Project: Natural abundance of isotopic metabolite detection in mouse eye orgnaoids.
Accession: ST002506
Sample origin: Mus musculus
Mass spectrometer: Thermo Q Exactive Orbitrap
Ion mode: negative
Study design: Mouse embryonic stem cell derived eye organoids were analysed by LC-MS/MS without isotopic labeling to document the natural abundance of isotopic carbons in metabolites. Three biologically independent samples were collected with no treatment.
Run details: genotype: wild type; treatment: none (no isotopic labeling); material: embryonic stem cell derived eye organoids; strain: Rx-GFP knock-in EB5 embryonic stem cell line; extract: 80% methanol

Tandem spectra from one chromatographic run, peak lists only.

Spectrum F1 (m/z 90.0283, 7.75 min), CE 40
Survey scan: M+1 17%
65.4647	2%
66.9694	2%
70.5403	2%
88.0125	4%
90.0284	100%

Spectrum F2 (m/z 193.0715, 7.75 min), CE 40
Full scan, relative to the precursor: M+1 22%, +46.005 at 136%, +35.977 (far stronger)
57.0346	4%
59.0137	52%
71.0140	18%
73.0295	57%
85.0297	100%
89.0249	16%
103.0412	7%
121.0770	16%

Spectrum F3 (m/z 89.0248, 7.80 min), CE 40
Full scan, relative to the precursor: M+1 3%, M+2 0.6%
53.3360	2%
57.7785	2%
61.6763	2%
63.2233	2%
69.7008	2%
89.0249	100%

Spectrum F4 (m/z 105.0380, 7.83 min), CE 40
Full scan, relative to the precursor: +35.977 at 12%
61.0204	49%
76.0397	100%
105.0381	45%

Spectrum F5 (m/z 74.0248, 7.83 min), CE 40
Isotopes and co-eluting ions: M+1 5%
55.4660	1%
74.0248	100%

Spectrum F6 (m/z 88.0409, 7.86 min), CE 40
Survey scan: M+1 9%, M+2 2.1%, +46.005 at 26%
60.8722	2%
63.7366	2%
66.3697	2%
70.3842	2%
78.6353	2%
88.0409	100%

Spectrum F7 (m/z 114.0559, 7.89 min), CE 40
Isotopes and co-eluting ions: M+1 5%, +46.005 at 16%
86.0252	2%
114.0560	100%

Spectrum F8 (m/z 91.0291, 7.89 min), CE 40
54.8657	3%
58.0297	3%
71.3389	3%
75.7361	3%
91.0297	100%

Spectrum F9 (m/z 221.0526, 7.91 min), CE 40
85.0723	81%
174.8789	99%
201.7870	100%

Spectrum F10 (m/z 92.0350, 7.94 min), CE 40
53.7904	2%
53.9264	1%
70.2509	2%
72.3882	2%
74.0240	2%
85.1237	2%
92.0351	100%

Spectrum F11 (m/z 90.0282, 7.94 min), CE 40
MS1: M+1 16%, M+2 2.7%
57.7939	2%
62.2673	3%
63.1320	2%
65.1169	2%
79.8107	2%
90.0283	100%

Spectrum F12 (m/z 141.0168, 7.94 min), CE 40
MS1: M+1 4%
59.0136	100%

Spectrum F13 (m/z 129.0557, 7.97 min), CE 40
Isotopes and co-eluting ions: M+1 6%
125.9682	9%
129.0559	100%

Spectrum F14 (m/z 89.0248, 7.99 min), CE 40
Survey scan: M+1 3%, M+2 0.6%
51.9275	3%
52.9397	3%
55.0581	3%
89.0249	100%

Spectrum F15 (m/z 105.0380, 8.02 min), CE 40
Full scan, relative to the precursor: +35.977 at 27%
61.0204	56%
76.0397	100%
105.0380	44%

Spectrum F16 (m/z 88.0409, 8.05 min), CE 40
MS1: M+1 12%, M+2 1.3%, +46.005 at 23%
54.9278	1%
56.0449	1%
59.0259	1%
71.9225	1%
88.0409	100%

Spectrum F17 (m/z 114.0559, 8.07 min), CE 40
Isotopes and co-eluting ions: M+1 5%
55.9041	1%
114.0560	100%

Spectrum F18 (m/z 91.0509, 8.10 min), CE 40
55.6584	1%
55.8171	1%
64.7181	2%
79.3489	2%
79.6311	1%
81.4105	2%
91.0510	100%

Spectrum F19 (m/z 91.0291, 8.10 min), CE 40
55.2117	2%
91.0291	100%

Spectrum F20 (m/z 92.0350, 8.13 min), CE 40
74.0241	2%
92.0350	100%

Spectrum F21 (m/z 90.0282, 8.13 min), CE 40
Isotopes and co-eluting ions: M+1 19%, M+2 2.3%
50.5726	1%
51.6681	2%
59.7825	2%
60.2788	1%
60.3134	2%
65.4184	2%
73.7526	2%
75.8818	2%
90.0283	100%

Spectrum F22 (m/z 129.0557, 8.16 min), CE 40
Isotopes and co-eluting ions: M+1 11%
84.0639	9%
88.0179	9%
129.0551	100%

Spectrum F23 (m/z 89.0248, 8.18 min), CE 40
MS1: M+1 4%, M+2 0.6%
50.5327	2%
56.7553	2%
65.2387	2%
68.3576	2%
68.6894	2%
69.8234	2%
73.3715	2%
76.1687	2%
89.0249	100%

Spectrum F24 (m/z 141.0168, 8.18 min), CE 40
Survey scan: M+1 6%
59.0137	100%

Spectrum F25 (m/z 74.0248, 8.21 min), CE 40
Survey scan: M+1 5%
52.2975	1%
54.8494	1%
62.6933	1%
64.6820	2%
74.0248	100%

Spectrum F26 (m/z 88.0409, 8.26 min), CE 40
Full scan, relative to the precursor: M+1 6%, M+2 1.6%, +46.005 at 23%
56.6639	1%
62.9359	1%
63.6079	1%
71.0141	2%
74.6958	2%
75.3686	2%
82.2457	2%
88.0408	100%

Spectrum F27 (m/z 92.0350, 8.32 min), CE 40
50.9619	1%
51.9539	1%
57.9173	2%
74.0239	2%
86.9177	1%
92.0350	100%

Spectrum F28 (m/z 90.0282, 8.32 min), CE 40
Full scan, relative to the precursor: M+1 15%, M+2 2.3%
72.0169	3%
75.0150	1%
88.0121	2%
90.0283	100%

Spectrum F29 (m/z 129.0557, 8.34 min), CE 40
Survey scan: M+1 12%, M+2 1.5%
63.0536	6%
89.8607	7%
129.0551	100%

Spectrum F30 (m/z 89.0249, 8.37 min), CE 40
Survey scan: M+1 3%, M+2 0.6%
50.3243	2%
53.9430	2%
59.5863	2%
64.1162	2%
64.4371	3%
89.0249	100%
